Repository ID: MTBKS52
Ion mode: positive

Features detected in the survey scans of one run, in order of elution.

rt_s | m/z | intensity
1062 | 546.500 | 6.9e1
1063 | 605.573 | 1.1e2
1063 | 741.881 | 9.6e1
1063 | 686.656 | 8.8e1
1063 | 684.656 | 8.3e1
1063 | 1247.287 | 2.7e1
1063 | 628.586 | 1.0e2
1063 | 940.832 | 6.2e1
1064 | 786.822 | 6.4e1
1064 | 700.663 | 9.7e1
1064 | 547.491 | 5.9e1
1064 | 129.990 | 4.6e1
1065 | 661.631 | 9.7e1
1065 | 537.523 | 7.3e1
1065 | 585.486 | 6.2e1
1065 | 655.687 | 3.1e1
1065 | 586.542 | 8.5e1
1065 | 877.853 | 8.2e1
1065 | 532.484 | 7.0e1
1065 | 509.485 | 4.2e1
1066 | 718.689 | 7.0e1
1066 | 667.559 | 3.8e1
1066 | 546.509 | 8.7e1
1067 | 144.988 | 7.6e1
1067 | 563.539 | 8.6e1
1067 | 729.687 | 4.6e1
1070 | 195.996 | 4.3e1
1070 | 272.905 | 2.8e1
1071 | 114.970 | 4.1e1
1072 | 109.023 | 4.1e1
1072 | 130.006 | 1.6e1
1073 | 406.785 | 3.2e1
1073 | 112.957 | 1.8e1
1074 | 110.522 | 8.0e1
1074 | 158.004 | 3.1e1
1075 | 276.884 | 3.7e1
1075 | 111.969 | 4.0e1
1077 | 345.848 | 5.6e1
1077 | 483.823 | 2.4e1
1077 | 165.450 | 6.2e1
